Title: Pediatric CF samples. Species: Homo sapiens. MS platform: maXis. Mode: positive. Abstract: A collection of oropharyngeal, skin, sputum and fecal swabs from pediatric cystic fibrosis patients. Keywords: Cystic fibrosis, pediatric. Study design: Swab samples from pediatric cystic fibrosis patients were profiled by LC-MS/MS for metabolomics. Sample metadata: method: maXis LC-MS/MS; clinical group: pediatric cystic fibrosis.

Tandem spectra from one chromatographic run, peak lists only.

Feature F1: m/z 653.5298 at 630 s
#,m/z,height
1,337.0637,3
2,337.1031,100
3,338.1075,23
4,345.2404,2
5,650.5055,3
6,651.4567,2
7,651.5155,33
8,653.5309,39

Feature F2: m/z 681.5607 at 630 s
#,m/z,height
1,199.1685,7
2,200.1712,3
3,337.1032,44
4,338.1058,8
5,365.1347,100
6,366.1379,23
7,367.1389,6
8,679.4747,3
9,679.5452,4
10,681.5625,22

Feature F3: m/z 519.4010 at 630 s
#,m/z,height
1,119.0628,8
2,133.1057,9
3,177.1266,7
4,213.1864,12
5,233.1109,43
6,235.1303,100
7,236.1296,16
8,270.1037,6
9,517.3879,14
10,519.4058,20

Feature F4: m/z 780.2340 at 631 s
#,m/z,height
1,117.0904,33
2,175.1316,100
3,186.1210,32
4,233.1755,63
5,337.1034,35
6,447.2945,34
7,465.3776,52
8,621.4146,35
9,679.4603,36
10,777.5557,33

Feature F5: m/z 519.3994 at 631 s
#,m/z,height
1,107.0858,6
2,161.0980,6
3,163.0285,5
4,165.1258,5
5,221.1107,6
6,233.1157,27
7,235.1292,100
8,236.1396,9
9,517.3828,17
10,519.4006,39

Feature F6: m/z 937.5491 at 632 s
#,m/z,height
1,277.2291,5
2,283.2652,9
3,307.2612,22
4,365.1425,4
5,414.0336,5
6,934.6503,5
7,935.5317,48
8,935.6522,10
9,935.7498,5
10,937.5510,100

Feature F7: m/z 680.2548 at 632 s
#,m/z,height
1,199.1648,3
2,283.2624,11
3,337.1041,41
4,338.1080,8
5,365.1353,100
6,366.1374,17
7,367.1394,3
8,677.5051,5
9,677.5916,2
10,678.5167,3

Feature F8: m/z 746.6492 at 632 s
#,m/z,height
1,133.0862,7
2,184.0708,6
3,307.2644,10
4,309.2766,100
5,310.2810,28
6,311.2912,39
7,742.5757,7
8,743.5269,14
9,744.5546,7
10,746.6506,9

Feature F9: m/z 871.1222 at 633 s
#,m/z,height
1,157.1232,31
2,175.1312,63
3,233.1757,72
4,273.1858,26
5,389.2480,32
6,447.2954,28
7,868.6550,43
8,868.7015,39
9,869.1357,27
10,871.1254,100

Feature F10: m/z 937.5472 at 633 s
#,m/z,height
1,195.1387,3
2,283.2607,3
3,307.2613,7
4,413.0323,3
5,414.0386,3
6,470.1011,5
7,935.5390,23
8,935.6844,4
9,935.7403,5
10,937.5474,100

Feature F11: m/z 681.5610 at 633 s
#,m/z,height
1,199.1694,9
2,267.1182,3
3,283.2672,3
4,337.1033,48
5,338.1033,9
6,365.1341,100
7,366.1390,20
8,367.1393,4
9,679.4998,4
10,681.5639,34

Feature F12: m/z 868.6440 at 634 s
#,m/z,height
1,117.0895,83
2,175.1357,60
3,186.1216,67
4,233.1759,100
5,291.2202,58
6,349.2558,51
7,389.2494,58
8,621.4229,56
9,866.6778,63
10,868.6398,77

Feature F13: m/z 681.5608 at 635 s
#,m/z,height
1,283.2612,7
2,337.1039,50
3,338.1061,9
4,365.1350,100
5,366.1391,21
6,367.1411,3
7,401.2331,3
8,679.5449,3
9,679.5880,3
10,681.5604,35

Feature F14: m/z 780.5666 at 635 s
#,m/z,height
1,115.0762,49
2,117.0909,93
3,157.1217,94
4,175.1314,100
5,186.1218,43
6,233.1720,99
7,291.2151,44
8,389.2529,54
9,447.2840,37
10,505.3315,39

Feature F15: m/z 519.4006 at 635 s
#,m/z,height
1,111.0718,4
2,137.0943,7
3,209.1308,4
4,233.1161,6
5,235.0481,4
6,235.1300,100
7,236.1331,19
8,355.3451,4
9,517.3835,8
10,519.4006,55

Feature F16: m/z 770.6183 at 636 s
#,m/z,height
1,199.1658,12
2,225.1443,6
3,284.2643,26
4,285.2649,9
5,365.1369,6
6,471.3130,7
7,767.5015,7
8,767.6504,10
9,768.6073,11
10,770.6169,100

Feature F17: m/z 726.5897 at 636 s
#,m/z,height
1,389.2498,49
2,409.2613,25
3,438.2819,24
4,447.2924,25
5,467.8142,20
6,496.3292,22
7,505.3315,22
8,525.3467,22
9,679.4633,29
10,726.5883,100

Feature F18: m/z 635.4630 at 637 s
#,m/z,height
1,133.1039,13
2,199.1681,39
3,211.0927,96
4,233.2294,13
5,283.2656,23
6,617.4467,100
7,618.4495,21
8,633.4482,44
9,633.5351,21
10,635.4536,61

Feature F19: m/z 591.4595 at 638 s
#,m/z,height
1,199.1669,14
2,305.1686,9
3,307.1866,100
4,308.1924,19
5,319.1862,9
6,380.7668,6
7,563.3785,9
8,588.4367,7
9,589.4437,19
10,591.4617,43

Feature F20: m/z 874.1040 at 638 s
#,m/z,height
1,175.1328,30
2,186.1241,40
3,233.1740,26
4,561.4088,50
5,621.4170,27
6,737.4969,27
7,871.1243,37
8,871.6212,66
9,872.1285,25
10,874.1053,100

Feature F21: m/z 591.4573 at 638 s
#,m/z,height
1,159.1154,6
2,199.1672,23
3,264.2645,8
4,307.1862,100
5,409.2589,6
6,497.3290,7
7,588.5525,7
8,589.4434,16
9,589.5540,6
10,591.4531,24

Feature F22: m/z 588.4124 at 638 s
#,m/z,height
1,117.0914,48
2,307.1834,79
3,397.3482,69
4,398.3506,43
5,411.3612,100
6,412.3616,58
7,505.3391,33
8,563.3814,42
9,585.4426,46
10,586.4106,30

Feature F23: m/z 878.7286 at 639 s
#,m/z,height
1,117.0910,6
2,183.2150,8
3,309.2776,100
4,310.2799,25
5,561.4128,10
6,562.4194,13
7,874.6144,18
8,875.1146,17
9,876.6249,7
10,878.7335,26

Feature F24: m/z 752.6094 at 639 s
#,m/z,height
1,275.2050,9
2,307.2610,10
3,311.2916,29
4,325.2710,10
5,425.2672,12
6,687.4662,9
7,749.5176,32
8,749.6115,9
9,750.5138,16
10,752.6107,100

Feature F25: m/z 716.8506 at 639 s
#,m/z,height
1,117.0918,19
2,157.1211,14
3,175.1316,22
4,233.1755,30
5,283.2610,100
6,447.2855,12
7,505.3288,10
8,563.3706,12
9,713.5505,11
10,714.5377,14

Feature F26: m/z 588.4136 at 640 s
#,m/z,height
1,175.1302,23
2,307.1912,24
3,319.1798,18
4,337.1033,22
5,389.2507,21
6,397.3435,24
7,411.3615,100
8,412.3621,82
9,585.4115,25
10,586.4392,19

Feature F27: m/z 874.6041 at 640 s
#,m/z,height
1,215.1445,38
2,233.1737,30
3,273.1832,30
4,447.2863,36
5,563.3745,32
6,871.1200,38
7,871.6281,65
8,872.1293,29
9,872.6320,31
10,874.6105,100

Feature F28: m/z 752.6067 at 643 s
#,m/z,height
1,310.2888,16
2,311.2958,27
3,312.2954,11
4,353.2271,8
5,367.2543,9
6,621.4073,9
7,749.5215,9
8,750.5098,9
9,750.5939,13
10,752.6073,100

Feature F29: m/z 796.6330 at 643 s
#,m/z,height
1,267.1709,12
2,291.2187,11
3,309.2769,16
4,310.2827,16
5,311.2594,7
6,311.2918,17
7,312.2906,8
8,323.2733,10
9,793.5536,10
10,796.6371,100

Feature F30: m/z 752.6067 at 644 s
#,m/z,height
1,165.0901,7
2,309.2841,7
3,310.2841,9
4,311.2917,18
5,312.2966,19
6,319.3127,6
7,471.3185,8
8,749.5775,18
9,750.5601,7
10,752.6091,100

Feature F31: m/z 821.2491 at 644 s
#,m/z,height
1,117.0918,100
2,157.1218,90
3,175.1318,99
4,233.1750,89
5,291.2166,63
6,447.2903,62
7,563.3705,61
8,621.4166,51
9,795.5530,57
10,818.5703,56

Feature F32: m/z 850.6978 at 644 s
#,m/z,height
1,173.1276,8
2,177.1149,8
3,183.2109,10
4,283.2628,29
5,307.2607,100
6,308.2645,16
7,323.2570,9
8,847.6539,8
9,848.6644,9
10,850.6868,15

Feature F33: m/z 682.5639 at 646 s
#,m/z,height
1,199.1678,5
2,337.1052,37
3,338.1088,19
4,365.1358,100
5,366.1406,39
6,367.1425,5
7,401.2285,16
8,403.2451,5
9,679.5151,5
10,682.5652,57

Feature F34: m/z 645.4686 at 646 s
#,m/z,height
1,281.2478,13
2,297.2394,29
3,333.1972,11
4,359.1853,19
5,361.1940,39
6,362.1989,21
7,389.2252,11
8,642.4968,23
9,643.4506,63
10,645.4672,100

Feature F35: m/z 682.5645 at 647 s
#,m/z,height
1,151.1114,7
2,337.1043,47
3,338.1069,20
4,365.1362,100
5,366.1393,38
6,401.2280,15
7,679.4859,6
8,679.5428,10
9,680.5455,5
10,682.5683,59

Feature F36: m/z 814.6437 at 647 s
#,m/z,height
1,117.0896,37
2,337.1036,63
3,338.1075,21
4,365.1358,27
5,499.3751,100
6,500.3733,37
7,634.5774,25
8,811.6189,47
9,812.6359,39
10,814.6427,93

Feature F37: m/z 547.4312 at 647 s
#,m/z,height
1,165.1279,11
2,199.1686,31
3,233.1141,15
4,261.1481,100
5,263.1614,25
6,291.1976,16
7,319.2234,32
8,337.1051,17
9,545.4106,40
10,547.4272,40

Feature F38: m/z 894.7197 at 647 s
#,m/z,height
1,117.0902,13
2,133.0843,12
3,283.2625,38
4,307.2622,100
5,308.2610,20
6,315.2969,14
7,323.2569,47
8,324.2546,12
9,891.6978,12
10,894.7214,35

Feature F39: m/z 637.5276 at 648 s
#,m/z,height
1,121.0595,10
2,151.1112,13
3,199.1650,15
4,211.0925,9
5,227.2009,10
6,284.2687,10
7,337.1029,11
8,634.4628,10
9,635.4828,25
10,637.5359,100

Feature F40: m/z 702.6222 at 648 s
#,m/z,height
1,264.2672,17
2,309.2780,100
3,310.2830,23
4,311.2938,25
5,365.1335,13
6,417.2209,20
7,699.4720,14
8,699.5469,16
9,700.4842,6
10,700.5509,9

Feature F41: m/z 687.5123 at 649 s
#,m/z,height
1,375.2462,16
2,401.2293,59
3,402.2295,19
4,403.2058,16
5,403.2433,100
6,404.2501,17
7,683.5723,16
8,684.5303,21
9,685.5006,78
10,687.5029,60

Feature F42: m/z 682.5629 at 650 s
#,m/z,height
1,337.1051,44
2,338.1075,21
3,365.1367,100
4,366.1374,37
5,367.1419,7
6,399.2172,6
7,401.2288,26
8,679.4901,6
9,679.5478,18
10,682.5646,66

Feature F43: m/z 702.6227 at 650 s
#,m/z,height
1,264.2671,19
2,309.2792,100
3,310.2824,16
4,311.2924,19
5,365.1364,11
6,417.2227,14
7,699.5376,14
8,700.4877,10
9,700.5435,11
10,702.6192,8

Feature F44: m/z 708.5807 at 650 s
#,m/z,height
1,158.1238,4
2,311.2905,6
3,312.2928,4
4,365.1349,100
5,366.1364,24
6,367.1345,5
7,705.4847,5
8,705.5626,4
9,706.5170,6
10,708.5781,36

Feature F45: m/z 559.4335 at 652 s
#,m/z,height
1,123.1182,3
2,205.0794,3
3,261.1448,18
4,273.1464,3
5,275.1616,100
6,276.1624,17
7,301.1795,2
8,411.3653,3
9,557.4102,3
10,559.4349,15

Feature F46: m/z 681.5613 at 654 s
#,m/z,height
1,283.2635,6
2,285.2664,4
3,337.1044,45
4,338.1054,10
5,365.1342,90
6,366.1382,24
7,367.1400,3
8,401.2300,5
9,679.5446,21
10,681.5624,100

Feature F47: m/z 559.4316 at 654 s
#,m/z,height
1,261.1465,9
2,275.1596,100
3,276.1652,16
4,411.3597,2
5,557.4266,6
6,559.4355,12

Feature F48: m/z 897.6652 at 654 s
#,m/z,height
1,117.0915,28
2,175.1323,23
3,233.1721,40
4,291.2172,23
5,307.2598,26
6,893.7064,20
7,894.7243,59
8,895.6469,29
9,895.7200,62
10,897.6680,100

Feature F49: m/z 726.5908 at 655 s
#,m/z,height
1,175.1310,7
2,186.1219,6
3,438.2823,6
4,447.2915,10
5,467.3039,12
6,525.3464,6
7,621.4193,7
8,723.5703,40
9,724.5718,30
10,726.5903,100

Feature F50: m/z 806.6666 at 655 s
#,m/z,height
1,283.2610,78
2,284.2626,10
3,307.2626,100
4,308.2619,11
5,323.2600,32
6,337.1037,6
7,803.6075,8
8,804.5564,7
9,804.6388,8
10,806.6758,12

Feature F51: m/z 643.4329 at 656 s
#,m/z,height
1,233.0731,20
2,333.1658,24
3,345.1998,11
4,359.2164,11
5,361.1964,13
6,361.2181,11
7,385.2307,18
8,411.3618,20
9,641.4692,30
10,643.4290,100

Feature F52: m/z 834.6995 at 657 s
#,m/z,height
1,273.2526,5
2,309.2767,100
3,310.2836,22
4,311.2882,5
5,365.1333,4
6,764.5607,12
7,765.5622,13
8,831.5895,6
9,832.6033,4
10,834.6995,38

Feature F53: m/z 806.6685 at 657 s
#,m/z,height
1,283.2607,63
2,284.2658,9
3,307.2618,100
4,308.2666,19
5,309.2735,15
6,323.2570,46
7,324.2574,14
8,804.5552,9
9,804.6440,10
10,806.6643,9

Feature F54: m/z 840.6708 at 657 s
#,m/z,height
1,133.0867,6
2,227.2001,100
3,228.2020,17
4,309.2825,4
5,310.2824,7
6,365.1308,7
7,501.3895,8
8,838.5950,6
9,838.6634,7
10,840.6735,55

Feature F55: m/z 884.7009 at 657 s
#,m/z,height
1,133.0859,23
2,227.2006,100
3,227.2359,13
4,228.2018,33
5,359.2802,16
6,365.1348,41
7,545.4163,48
8,881.6971,24
9,882.6921,20
10,884.7029,79

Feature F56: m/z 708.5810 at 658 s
#,m/z,height
1,133.0858,6
2,193.1166,5
3,227.1985,10
4,310.2760,6
5,311.2931,12
6,365.1346,100
7,366.1384,19
8,643.4600,4
9,705.5142,5
10,708.5827,94

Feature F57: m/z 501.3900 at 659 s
#,m/z,height
1,91.0552,8
2,165.1628,5
3,199.1676,42
4,201.0763,5
5,216.0990,7
6,291.2092,5
7,320.9924,4
8,428.3471,6
9,499.2693,4
10,501.3877,100

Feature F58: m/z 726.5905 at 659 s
#,m/z,height
1,389.2503,7
2,438.2889,8
3,447.2877,8
4,496.8302,5
5,505.3340,5
6,525.3585,5
7,679.4666,6
8,723.5742,57
9,724.5740,31
10,726.5924,100

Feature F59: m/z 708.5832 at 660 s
#,m/z,height
1,137.0983,3
2,199.1497,3
3,227.1978,8
4,309.2806,4
5,310.2827,3
6,312.2964,4
7,365.1356,100
8,366.1379,31
9,705.5305,3
10,708.5837,63

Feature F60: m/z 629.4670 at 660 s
#,m/z,height
1,175.1137,10
2,233.0747,28
3,283.2632,100
4,307.2608,22
5,309.2772,12
6,317.1692,17
7,345.2002,32
8,347.2158,20
9,627.4623,15
10,629.4637,47

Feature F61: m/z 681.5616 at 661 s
#,m/z,height
1,283.2623,3
2,284.2629,6
3,337.1030,30
4,338.1085,3
5,365.1357,66
6,366.1373,19
7,367.1388,3
8,401.2278,4
9,679.5464,39
10,681.5619,100

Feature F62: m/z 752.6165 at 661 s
#,m/z,height
1,89.0631,4
2,227.1982,77
3,228.2019,10
4,271.2234,4
5,311.2914,12
6,630.4542,4
7,749.5179,4
8,749.5926,4
9,750.6480,4
10,752.6123,100

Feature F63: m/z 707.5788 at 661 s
#,m/z,height
1,133.0853,4
2,227.1988,9
3,310.2797,9
4,311.2933,14
5,365.1341,65
6,366.1371,16
7,367.1431,5
8,704.5126,4
9,705.5016,5
10,707.5796,100

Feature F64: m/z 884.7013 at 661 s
#,m/z,height
1,227.1989,100
2,228.2058,27
3,283.2623,10
4,359.2841,8
5,365.1332,17
6,545.4134,11
7,881.6236,9
8,882.6450,12
9,882.7083,10
10,884.6959,38

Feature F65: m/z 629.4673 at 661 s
#,m/z,height
1,209.1145,15
2,233.0749,34
3,283.2628,100
4,307.2658,20
5,308.2676,12
6,317.1714,17
7,345.1993,47
8,347.2188,21
9,627.4604,16
10,629.4580,36

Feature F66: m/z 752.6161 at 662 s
#,m/z,height
1,177.1115,5
2,227.1992,100
3,228.2034,16
4,229.2065,4
5,309.2729,7
6,310.2790,3
7,311.2901,6
8,749.5862,4
9,749.6310,5
10,752.6091,88

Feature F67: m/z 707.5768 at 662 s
#,m/z,height
1,227.2005,11
2,309.2788,10
3,310.2792,10
4,311.2923,21
5,312.2924,6
6,365.1346,49
7,366.1416,18
8,367.1492,3
9,705.5014,4
10,707.5794,100

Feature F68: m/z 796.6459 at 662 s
#,m/z,height
1,227.1994,100
2,228.2039,13
3,229.2086,3
4,271.2591,3
5,309.2805,5
6,333.2070,4
7,337.1016,3
8,459.2549,3
9,794.5432,5
10,796.6415,50

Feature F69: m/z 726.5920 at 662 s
#,m/z,height
1,285.2696,9
2,380.2412,7
3,389.2521,7
4,447.2915,12
5,467.3055,6
6,563.3745,6
7,679.4561,7
8,723.5727,53
9,724.5784,40
10,726.5927,100

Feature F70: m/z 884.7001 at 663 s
#,m/z,height
1,227.1987,100
2,228.2058,25
3,233.1086,6
4,315.2583,6
5,365.1376,9
6,881.6805,16
7,882.5924,8
8,882.6647,16
9,882.7078,8
10,884.6934,54

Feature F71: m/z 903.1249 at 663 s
#,m/z,height
1,157.1234,42
2,244.1648,30
3,447.2922,31
4,621.4195,31
5,764.5649,37
6,899.6560,31
7,900.1478,35
8,900.6440,100
9,901.1476,49
10,903.1181,95

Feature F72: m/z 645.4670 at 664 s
#,m/z,height
1,283.2613,11
2,333.1634,31
3,335.1910,8
4,337.1036,8
5,361.1995,10
6,361.2315,7
7,439.3731,8
8,642.4645,10
9,643.4443,28
10,645.4670,100

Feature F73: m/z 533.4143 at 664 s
#,m/z,height
1,111.0481,8
2,235.1345,7
3,243.9382,7
4,251.1982,9
5,264.1241,10
6,284.2718,7
7,466.3651,8
8,489.4093,7
9,531.3867,29
10,533.4161,100

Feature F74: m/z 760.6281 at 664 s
#,m/z,height
1,133.0995,7
2,283.2619,100
3,284.2662,9
4,307.2618,46
5,308.2619,9
6,309.2794,7
7,323.2544,28
8,445.2271,10
9,757.5801,31
10,758.5737,20

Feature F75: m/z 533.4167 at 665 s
#,m/z,height
1,109.1042,9
2,157.0999,7
3,161.0949,7
4,162.0143,8
5,261.2114,8
6,367.3571,7
7,487.3195,7
8,530.4554,10
9,531.3832,20
10,533.4191,100

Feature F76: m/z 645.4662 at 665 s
#,m/z,height
1,283.2627,40
2,333.1666,29
3,361.2064,8
4,363.2595,10
5,365.1322,8
6,386.2354,14
7,642.4712,8
8,643.4529,39
9,643.5312,9
10,645.4684,100

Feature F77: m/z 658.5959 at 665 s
#,m/z,height
1,307.2628,5
2,309.2788,100
3,310.2502,6
4,310.2820,32
5,311.2971,18
6,345.2410,15
7,375.2106,8
8,376.2169,5
9,403.2370,12
10,655.4518,7

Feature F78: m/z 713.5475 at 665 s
#,m/z,height
1,227.2000,16
2,228.2049,11
3,323.2584,58
4,429.2599,7
5,644.4507,8
6,645.4398,6
7,709.5874,15
8,710.5922,12
9,711.5598,26
10,713.5490,100

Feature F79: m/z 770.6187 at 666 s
#,m/z,height
1,115.0785,6
2,163.1492,6
3,178.1135,6
4,260.2359,8
5,283.2616,10
6,284.2628,10
7,766.6748,9
8,767.6012,54
9,768.6044,32
10,770.6212,100

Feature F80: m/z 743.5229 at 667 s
#,m/z,height
1,117.0899,11
2,133.0867,8
3,175.1331,11
4,309.2775,100
5,310.2850,10
6,447.2936,9
7,505.3390,9
8,561.3544,9
9,562.5188,12
10,741.5720,19

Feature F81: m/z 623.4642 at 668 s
#,m/z,height
1,179.1065,11
2,211.0932,100
3,212.0960,26
4,311.2947,16
5,395.3650,20
6,396.3724,12
7,621.4471,11
8,621.5017,33
9,621.5365,35
10,623.4673,72

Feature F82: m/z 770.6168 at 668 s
#,m/z,height
1,184.0753,6
2,284.2654,10
3,337.1002,8
4,483.3473,5
5,488.3002,5
6,631.4940,5
7,766.5867,11
8,767.5967,83
9,768.6040,53
10,770.6212,100

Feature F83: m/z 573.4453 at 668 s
#,m/z,height
1,227.2028,12
2,261.1054,8
3,261.1471,100
4,262.1466,14
5,263.1189,7
6,311.2932,7
7,319.2212,13
8,337.0968,7
9,365.1378,18
10,573.4473,56

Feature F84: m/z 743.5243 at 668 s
#,m/z,height
1,117.0913,9
2,157.1217,6
3,175.1306,8
4,233.1731,9
5,309.2772,100
6,310.2815,16
7,562.5165,7
8,724.5726,6
9,741.5559,18
10,743.5145,10

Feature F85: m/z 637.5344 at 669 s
#,m/z,height
1,173.1322,2
2,283.2610,3
3,284.2640,5
4,293.1718,3
5,325.1961,2
6,327.2261,2
7,365.1335,2
8,634.5073,4
9,635.5171,49
10,637.5339,100

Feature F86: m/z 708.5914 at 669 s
#,m/z,height
1,151.1129,3
2,227.1994,100
3,228.2022,15
4,311.2925,7
5,312.2930,6
6,365.1332,50
7,366.1394,12
8,367.1408,4
9,705.5265,3
10,708.5815,59

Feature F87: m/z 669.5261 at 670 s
#,m/z,height
1,111.0808,6
2,167.1094,5
3,228.2016,10
4,233.0775,5
5,323.2562,26
6,365.1294,8
7,385.2407,7
8,666.5708,8
9,667.5425,9
10,669.5259,100

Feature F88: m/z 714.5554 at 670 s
#,m/z,height
1,133.0977,10
2,307.2611,38
3,323.2536,100
4,429.2588,12
5,645.4428,25
6,646.4456,15
7,710.5928,11
8,711.5698,14
9,712.5333,17
10,714.5555,83

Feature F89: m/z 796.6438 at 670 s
#,m/z,height
1,133.0856,5
2,158.9635,4
3,177.1108,4
4,225.1855,4
5,227.1986,100
6,228.2023,16
7,283.2619,6
8,309.2763,5
9,310.2805,6
10,796.6380,38

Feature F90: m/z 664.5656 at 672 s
#,m/z,height
1,227.1987,100
2,227.2366,3
3,228.2019,10
4,229.2014,4
5,311.2934,9
6,312.2997,4
7,365.1427,4
8,661.5074,3
9,661.5389,5
10,664.5568,40

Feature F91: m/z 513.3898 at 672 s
#,m/z,height
1,112.0484,7
2,125.0997,9
3,162.0968,8
4,172.1132,5
5,201.0876,88
6,202.0940,14
7,219.1041,7
8,256.2680,4
9,511.4195,5
10,513.3878,100

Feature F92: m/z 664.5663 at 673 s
#,m/z,height
1,111.1193,2
2,149.1320,3
3,227.1995,100
4,228.2049,18
5,311.2930,2
6,312.2968,3
7,325.2016,4
8,661.4706,3
9,662.5131,3
10,664.5574,30

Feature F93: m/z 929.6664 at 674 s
#,m/z,height
1,117.0925,25
2,175.1308,39
3,233.1806,27
4,273.1828,25
5,331.2281,17
6,925.6964,22
7,926.7192,28
8,927.1729,25
9,927.6636,65
10,929.6648,100

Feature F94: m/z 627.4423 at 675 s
#,m/z,height
1,175.1317,6
2,233.1774,6
3,279.2306,6
4,307.2617,21
5,315.1591,7
6,323.2590,44
7,389.2533,8
8,438.2865,6
9,505.3347,7
10,625.4951,100

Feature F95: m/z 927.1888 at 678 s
#,m/z,height
1,157.1218,71
2,175.1330,78
3,233.1722,72
4,302.2108,46
5,360.7553,43
6,465.3398,46
7,737.5087,44
8,738.5057,66
9,925.6237,48
10,927.1861,100

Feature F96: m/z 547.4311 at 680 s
#,m/z,height
1,163.1488,8
2,225.1621,8
3,235.1312,100
4,236.1252,8
5,262.1885,7
6,337.1036,37
7,339.1138,9
8,545.4246,10
9,545.5641,9
10,547.4292,49

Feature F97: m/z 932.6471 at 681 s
#,m/z,height
1,233.1743,48
2,244.1647,35
3,679.4583,39
4,795.5369,42
5,866.6674,32
6,929.1673,45
7,929.6663,100
8,930.1697,57
9,930.6804,72
10,932.6470,54

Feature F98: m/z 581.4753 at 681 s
#,m/z,height
1,107.0526,6
2,169.1608,6
3,191.1076,6
4,209.1152,8
5,260.2374,6
6,299.1528,7
7,397.3412,7
8,578.6436,7
9,579.4905,18
10,581.4725,100

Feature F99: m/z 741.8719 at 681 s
#,m/z,height
1,117.0911,95
2,157.1214,66
3,175.1335,100
4,233.1755,81
5,309.2766,63
6,389.2510,36
7,447.2897,63
8,679.4597,51
9,737.5062,46
10,739.5767,76

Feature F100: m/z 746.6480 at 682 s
#,m/z,height
1,309.2783,100
2,310.2810,23
3,311.2896,15
4,380.2456,4
5,438.2875,5
6,447.2885,5
7,737.5057,5
8,743.5351,6
9,744.8426,14
10,746.6472,5
